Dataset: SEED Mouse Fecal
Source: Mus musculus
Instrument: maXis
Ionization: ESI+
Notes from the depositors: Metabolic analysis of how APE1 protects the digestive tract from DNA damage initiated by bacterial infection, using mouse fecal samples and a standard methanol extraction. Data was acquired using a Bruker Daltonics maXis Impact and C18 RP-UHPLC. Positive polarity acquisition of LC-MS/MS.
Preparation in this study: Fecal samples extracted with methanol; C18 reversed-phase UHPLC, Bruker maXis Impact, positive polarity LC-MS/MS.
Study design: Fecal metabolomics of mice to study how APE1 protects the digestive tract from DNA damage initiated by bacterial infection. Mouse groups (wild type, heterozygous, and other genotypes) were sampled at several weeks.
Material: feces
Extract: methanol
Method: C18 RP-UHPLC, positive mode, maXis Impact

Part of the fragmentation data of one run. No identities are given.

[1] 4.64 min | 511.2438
319.2513	0.074
337.2617	0.147
355.2702	0.296
356.2711	0.065
411.2588	1.000
412.2599	0.215
413.2731	0.937
414.2769	0.285
429.2696	0.311
430.2721	0.078

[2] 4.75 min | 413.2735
93.0728	0.080
109.1052	0.072
121.1041	0.122
123.0455	0.114
135.1202	0.096
145.1038	0.080
163.1151	0.161
209.0820	0.091
397.3162	0.144
413.2745	1.000

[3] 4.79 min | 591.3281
299.1454	0.339
300.1488	0.064
348.2140	0.059
406.2201	0.075
464.2265	0.246
465.2325	0.208
466.2420	1.000
467.2459	0.314
589.3121	0.071
591.3286	0.232

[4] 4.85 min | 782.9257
70.0672	0.040
187.1478	0.137
215.1432	0.148
216.1461	0.053
263.1445	1.000
264.1475	0.202
328.2286	0.155
334.1819	0.075
395.2958	0.057
399.2692	0.151

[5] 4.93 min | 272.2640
87.0461	0.246
95.0892	0.023
107.0879	0.027
109.1033	0.027
114.0939	0.072
121.1020	0.029
132.1028	0.060
186.2254	0.655
187.2260	0.052
272.2632	1.000

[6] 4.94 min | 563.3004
116.0729	0.180
120.0836	0.237
181.1360	0.331
209.1327	0.167
225.1638	1.000
226.1699	0.148
253.1597	0.490
254.1626	0.142
263.1440	0.551
273.1689	0.301

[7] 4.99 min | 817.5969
159.1195	0.046
319.2477	0.029
337.2589	0.164
338.2625	0.042
355.2699	1.000
356.2730	0.269
357.2769	0.040
373.2804	0.713
374.2840	0.208
391.2911	0.060

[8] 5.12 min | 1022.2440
337.2585	0.094
355.2694	0.705
356.2728	0.182
373.2806	1.000
374.2840	0.267
375.2864	0.038
391.2912	0.707
392.2946	0.179
817.5953	0.058
818.5994	0.032

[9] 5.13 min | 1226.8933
337.2592	0.060
355.2697	0.563
356.2733	0.143
373.2804	1.000
374.2841	0.262
375.2873	0.039
391.2912	0.788
392.2948	0.208
817.5948	0.126
818.5992	0.065

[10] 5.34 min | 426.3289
145.1039	0.040
147.1187	0.045
159.1193	0.051
199.1518	0.048
213.1675	0.082
245.1580	0.068
337.2576	0.057
355.2691	1.000
356.2729	0.264
373.2793	0.104

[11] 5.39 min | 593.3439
124.0781	0.056
180.1051	1.000
181.1087	0.104
238.0905	0.059
303.1754	0.595
304.1788	0.131
343.1718	0.124
344.1785	0.091
468.2569	0.104
469.2592	0.033

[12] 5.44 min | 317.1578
138.0940	0.061
180.1054	1.000
181.1089	0.187
204.0368	0.198
206.0528	0.307
222.0479	0.171
224.0634	0.112
240.0587	0.126
242.0749	0.078
255.2161	0.067

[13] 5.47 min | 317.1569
120.0828	0.072
124.0773	0.084
180.1050	1.000
181.1087	0.138
204.0355	0.212
206.0523	0.186
222.0469	0.213
224.0612	0.156
240.0594	0.220
242.0736	0.111

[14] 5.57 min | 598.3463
146.0617	0.025
162.0574	1.000
163.0609	0.107
180.1048	0.053
190.0530	0.429
191.0553	0.042
208.0636	0.605
209.0668	0.074
337.2565	0.023
355.2682	0.052

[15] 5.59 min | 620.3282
230.0457	0.362
393.9770	0.217
413.9832	0.170
415.9782	0.119
455.9940	0.170
476.0010	0.189
477.9972	0.365
540.0148	1.000
558.0248	0.308
620.3273	0.259

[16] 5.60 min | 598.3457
162.0577	1.000
163.0610	0.101
180.1053	0.028
190.0527	0.384
191.0573	0.036
208.0638	0.510
209.0680	0.075
337.2574	0.023
355.2675	0.056
356.2721	0.020

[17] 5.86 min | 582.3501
127.0886	0.060
146.0623	1.000
147.0650	0.070
155.0841	0.077
162.0557	0.062
174.0580	0.490
181.0833	0.054
192.0678	0.580
193.0748	0.070
355.2712	0.073

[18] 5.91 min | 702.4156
229.1581	0.041
287.1803	0.108
315.1735	0.032
333.1855	1.000
334.1887	0.250
335.1922	0.032
446.2709	0.042
474.2663	0.108
475.2674	0.039
587.3516	0.049

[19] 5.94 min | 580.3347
146.0613	0.399
162.0567	1.000
174.0575	0.277
190.0529	0.469
192.0686	0.241
208.0630	0.592
271.1853	0.145
272.1856	0.111
355.2689	0.763
356.2714	0.231

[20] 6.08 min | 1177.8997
339.2729	0.107
357.2840	1.000
358.2870	0.459
359.2900	0.058
375.2941	0.331
376.2975	0.087
767.5906	0.055
785.6017	0.266
786.6051	0.153
787.6085	0.039

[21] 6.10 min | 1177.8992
339.2731	0.082
357.2841	1.000
358.2870	0.354
359.2901	0.043
375.2942	0.236
376.2978	0.062
767.5912	0.037
785.6016	0.188
786.6049	0.101
787.6088	0.027

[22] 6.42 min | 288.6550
125.0017	0.100
181.0274	0.088
184.0765	0.136
196.9328	0.146
214.9443	0.103
233.0825	1.000
234.0891	0.077
237.9971	0.221
252.9585	0.084
256.0060	0.151

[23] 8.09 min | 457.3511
95.0856	0.045
123.0419	0.102
137.0560	0.038
181.0827	0.061
183.0639	0.039
197.0796	0.038
209.0792	0.054
223.0941	0.048
255.1220	0.042
457.3509	1.000

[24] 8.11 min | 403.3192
97.0662	0.085
99.0441	0.065
121.1002	0.061
123.0429	0.115
123.0795	0.099
137.0580	0.085
183.0643	0.062
197.0817	0.095
255.1227	0.126
403.3178	1.000

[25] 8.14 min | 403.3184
97.0662	0.313
109.0659	0.177
123.0428	0.245
123.0793	0.106
181.0828	0.130
197.0802	0.123
203.0703	0.195
219.1005	0.178
255.1218	0.173
403.3203	1.000

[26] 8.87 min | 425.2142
95.0853	0.179
123.0405	0.320
123.1166	0.172
137.0573	0.231
165.0906	1.000
177.0894	0.176
181.0819	0.427
221.1145	0.185
237.1101	0.208
423.2318	0.305

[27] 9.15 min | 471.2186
123.0414	1.000
137.0562	0.307
181.0820	0.435
193.0801	0.313
195.0969	0.307
197.0794	0.475
209.0786	0.476
223.0932	0.357
269.1320	0.233
361.1937	0.556

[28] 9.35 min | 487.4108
123.0419	0.111
123.0802	0.053
137.0564	0.041
181.0829	0.079
197.0784	0.054
209.0790	0.078
235.1292	0.043
255.1211	0.050
485.3927	0.137
487.4107	1.000

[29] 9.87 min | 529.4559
123.0409	0.110
137.0548	0.044
179.1024	0.041
181.0833	0.047
197.0763	0.059
209.0762	0.043
221.1143	0.037
527.3892	0.037
527.4377	0.162
529.4548	1.000

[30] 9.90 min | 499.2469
123.0404	1.000
123.0788	0.291
137.0563	0.369
177.0870	0.307
181.0820	0.453
197.0763	0.340
209.0763	0.359
235.1284	0.327
251.1239	0.389
255.1184	0.383

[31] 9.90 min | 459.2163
123.0404	1.000
123.0792	0.285
137.0570	0.520
179.0657	0.236
181.0811	0.307
193.0828	0.320
195.0972	0.237
197.0778	0.419
255.1194	0.623
269.1339	0.325

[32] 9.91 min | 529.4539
123.0404	0.103
137.0566	0.087
181.0829	0.075
193.0824	0.067
195.0964	0.055
197.0771	0.090
209.0786	0.069
267.1188	0.074
527.4371	0.111
529.4541	1.000

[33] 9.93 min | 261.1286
99.0447	0.048
107.0828	0.069
261.1288	1.000

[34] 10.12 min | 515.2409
123.0407	1.000
137.0567	0.496
177.0861	0.274
181.0812	0.410
195.0991	0.350
197.0768	0.467
209.0755	0.351
211.0922	0.312
237.1077	0.309
255.1166	0.409

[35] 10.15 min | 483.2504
123.0403	1.000
137.0569	0.405
181.0819	0.435
193.0824	0.426
195.0986	0.454
223.0924	0.361
235.1302	0.347
237.1084	0.569
251.1232	0.383
295.1484	0.351

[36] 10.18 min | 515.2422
123.0411	1.000
137.0558	0.466
181.0824	0.794
183.0607	0.352
195.0984	0.417
197.0769	0.452
209.0765	0.455
237.1087	0.481
255.1186	0.559
267.1208	0.360

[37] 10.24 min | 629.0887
123.0406	0.305
137.0556	0.160
181.0830	0.170
195.0978	0.118
197.0773	0.167
209.0777	0.152
255.1172	0.152
329.1535	0.241
627.5242	0.332
629.0855	1.000

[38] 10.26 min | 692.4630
123.0405	0.186
137.0556	0.148
181.0824	0.133
197.0780	0.142
209.0777	0.103
211.0937	0.097
255.1183	0.151
329.1548	0.286
385.1799	0.118
692.4603	1.000

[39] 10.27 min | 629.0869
123.0409	0.448
137.0562	0.284
181.0824	0.332
193.0826	0.204
197.0780	0.189
237.1095	0.210
255.1170	0.189
329.1553	0.420
627.5245	0.564
629.0890	1.000

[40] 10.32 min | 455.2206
123.0406	1.000
137.0560	0.368
181.0825	0.509
193.0807	0.419
195.0980	0.351
197.0766	0.492
209.0768	0.590
223.0920	0.338
235.1297	0.334
237.1088	0.387

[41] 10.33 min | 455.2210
123.0414	1.000
137.0572	0.550
181.0835	0.347
193.0818	0.422
195.0972	0.357
197.0770	0.441
209.0773	0.688
251.1249	0.353
267.1193	0.407
453.2446	0.322

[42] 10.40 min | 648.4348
123.0404	0.124
137.0566	0.073
181.0824	0.063
195.0977	0.084
197.0770	0.076
237.1095	0.048
255.1179	0.070
313.1585	0.051
329.1540	0.116
648.4341	1.000

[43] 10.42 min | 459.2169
123.0417	1.000
137.0566	0.467
181.0827	0.386
183.0620	0.345
193.0824	0.353
197.0767	0.390
237.1098	0.258
255.1197	0.764
269.1323	0.286
457.3425	0.256

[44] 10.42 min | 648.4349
123.0405	0.087
137.0562	0.071
181.0812	0.063
197.0769	0.064
209.0769	0.065
211.0926	0.066
255.1186	0.077
329.1573	0.112
645.5388	0.086
648.4343	1.000

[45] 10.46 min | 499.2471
121.0605	0.460
123.0410	1.000
137.0569	0.500
181.0826	0.855
193.0831	0.431
195.0953	0.540
197.0769	0.438
223.0924	0.407
237.1071	0.473
255.1170	0.592

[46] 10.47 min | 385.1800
123.0405	0.885
137.0571	0.270
179.1031	0.232
181.0814	0.457
183.0604	0.804
197.0763	0.240
237.1078	0.238
255.1183	1.000
383.1650	0.173
385.1800	0.171

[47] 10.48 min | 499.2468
123.0406	1.000
137.0583	0.379
181.0822	0.764
195.0981	0.494
197.0776	0.528
209.0761	0.364
223.0924	0.410
237.1080	0.651
255.1180	0.450
295.1484	0.476

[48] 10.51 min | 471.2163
123.0408	1.000
137.0567	0.256
181.0811	0.466
195.0991	0.358
197.0769	0.354
209.0787	0.750
223.0894	0.295
237.1049	0.276
255.1168	0.359
267.1169	0.342

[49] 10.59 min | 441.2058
123.0409	1.000
137.0563	0.311
179.0673	0.281
181.0832	0.391
193.0819	0.334
197.0763	0.354
209.0778	0.431
237.1070	0.448
255.1176	0.407
439.2261	0.260

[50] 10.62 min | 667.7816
123.0403	0.091
137.0571	0.052
181.0834	0.058
193.0805	0.042
197.0775	0.056
209.0774	0.049
237.1095	0.040
255.1192	0.049
329.1555	0.049
667.7811	1.000

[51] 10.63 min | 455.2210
123.0406	1.000
137.0560	0.581
181.0821	0.554
193.0818	0.672
195.0974	0.383
197.0760	0.501
209.0761	0.630
211.0928	0.368
223.0937	0.422
237.1089	0.407

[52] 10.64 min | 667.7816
123.0406	0.096
137.0555	0.064
181.0814	0.057
193.0828	0.038
195.0994	0.049
197.0771	0.090
237.1069	0.077
255.1175	0.040
329.1550	0.058
667.7809	1.000

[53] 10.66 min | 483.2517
123.0410	1.000
137.0558	0.342
181.0817	0.855
209.0768	0.497
221.1133	0.438
235.1280	0.440
237.1080	0.694
251.1218	0.371
255.1180	0.375
481.2675	0.375

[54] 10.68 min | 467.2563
123.0408	1.000
181.0808	0.405
193.0831	0.565
195.0969	0.345
209.0768	0.403
221.1135	0.469
235.1283	0.395
237.1077	0.377
295.1477	0.346
465.2303	0.462

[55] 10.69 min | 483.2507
123.0402	1.000
137.0560	0.407
181.0814	0.545
193.0824	0.438
223.0904	0.310
235.1295	0.347
237.1079	0.625
251.1234	0.324
293.1703	0.320
483.2508	0.386

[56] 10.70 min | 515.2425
123.0409	1.000
137.0553	0.537
179.0659	0.380
181.0816	0.736
195.0984	0.592
197.0764	0.648
237.1092	0.653
255.1177	0.623
267.1167	0.410
513.2619	0.401

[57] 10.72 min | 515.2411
123.0410	1.000
137.0560	0.751
181.0831	0.798
183.0626	0.428
195.0968	0.387
197.0765	0.568
209.0765	0.426
237.1070	0.505
251.1222	0.372
255.1179	0.521

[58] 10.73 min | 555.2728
123.0412	1.000
137.0552	0.525
181.0824	0.672
193.0818	0.427
195.0978	0.413
197.0772	0.444
209.0773	0.415
221.1146	0.413
237.1068	0.534
251.1235	0.407

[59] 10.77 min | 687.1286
123.0403	0.088
137.0553	0.056
181.0828	0.046
195.0986	0.038
197.0764	0.059
255.1182	0.061
329.1538	0.073
685.4278	0.078
685.5670	0.096
687.1276	1.000

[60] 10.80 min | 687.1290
123.0407	0.075
137.0558	0.052
181.0817	0.049
195.0962	0.041
197.0768	0.067
255.1182	0.070
329.1560	0.059
685.4352	0.071
685.5653	0.061
687.1276	1.000

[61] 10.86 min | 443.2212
123.0404	1.000
137.0557	0.422
181.0816	0.506
183.0606	0.351
195.0981	0.308
197.0766	0.279
209.0769	0.229
223.0921	0.257
237.1094	0.595
255.1192	0.353

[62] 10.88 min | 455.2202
123.0407	1.000
137.0558	0.342
181.0822	0.528
193.0836	0.361
197.0776	0.301
209.0772	0.405
223.0910	0.255
237.1071	0.295
255.1185	0.296
323.1425	0.260

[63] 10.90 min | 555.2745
123.0405	1.000
137.0565	0.488
179.0655	0.437
181.0809	0.600
195.0973	0.610
197.0764	0.451
209.0769	0.462
237.1061	0.442
255.1174	0.373
295.1476	0.488

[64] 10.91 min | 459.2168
123.0404	1.000
137.0574	0.589
181.0836	0.642
183.0605	0.539
193.0822	0.292
195.0981	0.316
197.0768	0.370
237.1083	0.285
255.1195	0.555
269.1327	0.277

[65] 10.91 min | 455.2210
123.0413	1.000
137.0555	0.484
181.0821	0.767
193.0822	0.560
197.0774	0.503
209.0769	0.688
223.0928	0.341
251.1245	0.372
255.1182	0.393
267.1176	0.507

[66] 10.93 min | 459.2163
123.0409	1.000
137.0568	0.501
179.0675	0.255
181.0817	0.572
183.0606	0.408
193.0816	0.300
195.0964	0.273
197.0783	0.625
255.1187	0.594
269.1339	0.378

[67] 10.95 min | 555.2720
123.0410	1.000
137.0561	0.426
181.0829	0.614
193.0814	0.371
195.0966	0.576
197.0770	0.503
209.0760	0.352
237.1081	0.578
255.1168	0.372
295.1483	0.361

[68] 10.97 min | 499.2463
123.0405	1.000
181.0829	0.956
195.0973	0.566
197.0767	0.587
209.0762	0.533
223.0922	0.535
235.1285	0.448
237.1076	0.607
255.1175	0.429
295.1492	0.412

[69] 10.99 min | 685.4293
123.0411	0.022
137.0560	0.014
181.0801	0.012
193.0818	0.009
197.0738	0.010
237.1081	0.010
255.1203	0.011
329.1533	0.014
381.1861	0.010
685.4287	1.000

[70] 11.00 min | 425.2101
123.0408	1.000
137.0564	0.447
181.0811	0.527
193.0813	0.503
195.0983	0.528
223.0903	0.525
237.1072	0.719
267.1190	0.381
295.1487	0.523
425.2146	0.420

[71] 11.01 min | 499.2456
121.0620	0.335
123.0400	1.000
181.0824	0.790
195.0972	0.399
197.0759	0.386
209.0750	0.390
237.1072	0.469
251.1220	0.373
255.1171	0.554
295.1492	0.350

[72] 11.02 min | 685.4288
123.0408	0.016
137.0558	0.009
195.0971	0.008
197.0773	0.011
209.0772	0.008
237.1068	0.011
255.1210	0.009
381.1867	0.008
683.5864	0.014
685.4294	1.000

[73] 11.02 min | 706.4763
123.0414	0.056
137.0580	0.026
181.0833	0.030
197.0763	0.031
209.0772	0.029
255.1206	0.052
329.1542	0.060
387.1953	0.026
403.1913	0.027
706.4749	1.000

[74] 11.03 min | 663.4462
123.0413	0.106
137.0556	0.099
439.2021	0.296
495.2605	1.000
496.2639	0.371
551.3243	0.594
552.3251	0.224
607.3849	0.239
608.3896	0.121
663.4446	0.167

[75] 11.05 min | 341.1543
123.0405	0.273
137.0550	0.128
179.0662	0.136
183.0621	0.278
197.0791	0.137
209.0766	1.000
251.1205	0.183
255.1184	0.386
339.1385	0.124
341.1528	0.292

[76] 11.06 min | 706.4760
123.0403	0.048
137.0557	0.040
181.0818	0.032
195.0970	0.030
197.0764	0.041
209.0758	0.033
211.0910	0.029
255.1182	0.049
329.1529	0.056
706.4749	1.000

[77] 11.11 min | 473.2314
123.0414	1.000
137.0562	0.432
181.0810	0.501
193.0824	0.374
197.0763	0.541
209.0753	0.436
211.0928	0.295
237.1090	0.264
255.1190	0.324
471.3313	0.247

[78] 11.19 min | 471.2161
123.0405	1.000
137.0562	0.312
181.0818	0.368
193.0823	0.319
197.0760	0.348
209.0767	0.771
223.0930	0.399
255.1198	0.312
267.1182	0.533
281.1324	0.344

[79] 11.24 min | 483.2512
123.0407	1.000
137.0565	0.450
181.0832	0.688
197.0761	0.383
209.0769	0.415
235.1290	0.583
237.1082	0.550
295.1513	0.415
481.2395	0.386
483.2516	0.390

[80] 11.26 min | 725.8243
123.0409	0.090
137.0556	0.039
181.0817	0.050
197.0757	0.050
237.1085	0.044
255.1177	0.039
329.1576	0.048
685.4299	0.109
686.4324	0.078
725.8223	1.000

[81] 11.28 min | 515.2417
123.0411	1.000
137.0573	0.447
179.0667	0.308
181.0821	0.721
195.0991	0.314
197.0764	0.587
209.0754	0.444
211.0930	0.340
237.1097	0.345
255.1171	0.443

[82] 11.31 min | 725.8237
123.0411	0.087
137.0568	0.039
181.0821	0.048
195.0989	0.033
197.0773	0.057
209.0779	0.032
369.1845	0.033
685.4309	0.133
686.4304	0.062
725.8226	1.000

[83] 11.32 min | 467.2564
123.0412	1.000
179.1032	0.344
181.0814	0.511
193.0821	0.473
195.0964	0.305
209.0774	0.643
221.1142	0.290
223.0923	0.378
465.2391	0.350
467.2512	0.362

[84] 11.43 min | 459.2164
123.0406	1.000
137.0572	0.523
181.0815	0.348
183.0621	0.490
193.0829	0.308
195.0981	0.258
197.0774	0.563
255.1181	0.938
269.1335	0.384
329.1566	0.326

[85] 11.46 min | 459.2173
123.0415	1.000
137.0565	0.435
165.0498	0.292
179.0669	0.236
181.0818	0.641
183.0607	0.322
197.0775	0.678
255.1193	0.712
269.1349	0.338
457.3507	0.242

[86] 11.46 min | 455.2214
123.0409	1.000
137.0569	0.556
181.0818	0.659
183.0624	0.434
193.0816	0.507
195.0982	0.441
197.0761	0.392
209.0779	0.784
223.0938	0.367
267.1183	0.466

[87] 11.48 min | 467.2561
123.0414	1.000
181.0822	0.739
193.0831	0.496
197.0761	0.318
209.0782	0.499
221.1121	0.468
223.0936	0.375
235.1290	0.325
237.1091	0.667
465.2362	0.442

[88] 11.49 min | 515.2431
123.0410	1.000
137.0568	0.536
181.0818	0.900
195.0993	0.580
197.0782	0.619
209.0764	0.588
223.0937	0.427
237.1070	0.422
251.1220	0.502
255.1181	0.785

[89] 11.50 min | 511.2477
123.0406	1.000
137.0561	0.490
181.0832	0.482
193.0819	0.350
197.0776	0.337
209.0761	0.616
223.0933	0.404
237.1073	0.442
267.1190	0.480
509.2607	0.424

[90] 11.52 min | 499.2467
123.0409	1.000
137.0560	0.438
181.0815	0.831
193.0818	0.472
195.0978	0.425
209.0770	0.314
223.0939	0.394
237.1073	0.515
255.1182	0.491
499.2455	0.385

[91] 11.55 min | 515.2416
123.0410	1.000
137.0557	0.407
181.0821	0.504
183.0621	0.267
195.0982	0.392
197.0769	0.469
209.0776	0.322
223.0937	0.287
237.1080	0.410
255.1178	0.408

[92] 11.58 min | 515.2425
123.0410	1.000
137.0574	0.422
181.0823	0.591
183.0616	0.345
195.0949	0.400
197.0766	0.462
209.0780	0.384
211.0931	0.330
237.1083	0.384
255.1185	0.506

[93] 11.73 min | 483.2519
123.0405	1.000
137.0565	0.526
181.0824	0.634
193.0829	0.427
195.1004	0.408
197.0773	0.411
209.0771	0.573
223.0935	0.458
237.1079	0.570
481.2356	0.483

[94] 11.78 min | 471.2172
123.0411	1.000
137.0566	0.215
181.0820	0.435
193.0824	0.236
195.1006	0.211
197.0775	0.367
209.0770	0.574
223.0923	0.316
255.1187	0.275
267.1206	0.356

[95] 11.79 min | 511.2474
123.0410	1.000
181.0819	0.510
193.0825	0.395
195.0983	0.359
197.0776	0.359
209.0771	0.483
223.0929	0.384
237.1090	0.352
267.1183	0.325
509.2640	0.486

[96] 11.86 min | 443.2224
123.0418	1.000
137.0570	0.440
179.0660	0.299
181.0824	0.633
183.0622	0.403
197.0785	0.423
209.0770	0.443
237.1087	0.709
255.1217	0.588
443.2258	0.317

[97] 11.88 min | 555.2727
123.0412	1.000
137.0564	0.425
181.0824	0.649
195.0990	0.379
197.0779	0.541
209.0777	0.327
237.1094	0.421
309.1664	0.334
552.6324	0.386
553.2903	0.335

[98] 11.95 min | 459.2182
123.0420	1.000
137.0567	0.487
181.0827	0.704
183.0618	0.437
193.0821	0.302
195.0990	0.273
197.0774	0.556
211.0932	0.271
255.1204	0.770
269.1357	0.334

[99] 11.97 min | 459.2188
121.0619	0.277
123.0416	1.000
137.0576	0.548
165.0503	0.270
181.0828	0.604
183.0630	0.288
195.0978	0.325
197.0768	0.592
237.1106	0.296
255.1181	0.813

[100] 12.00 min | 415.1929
123.0415	1.000
137.0571	0.223
181.0823	0.272
183.0656	0.288
197.0790	0.225
209.0785	0.781
223.0950	0.225
255.1183	0.384
267.1209	0.231
283.1173	0.251

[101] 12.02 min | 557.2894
123.0412	1.000
137.0565	0.641
181.0831	0.753
195.0987	0.455
209.0778	0.644
237.1097	0.355
253.1044	0.417
255.1174	0.448
295.1499	0.485
557.2964	0.340

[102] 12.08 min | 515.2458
123.0409	1.000
137.0571	0.450
181.0835	0.611
183.0622	0.249
195.0995	0.335
197.0781	0.441
209.0772	0.412
237.1084	0.432
239.0888	0.254
255.1209	0.503

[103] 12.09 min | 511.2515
123.0418	1.000
137.0567	0.294
181.0830	0.432
193.0831	0.488
197.0788	0.301
209.0782	0.521
223.0939	0.355
237.1106	0.290
255.1218	0.344
267.1205	0.479
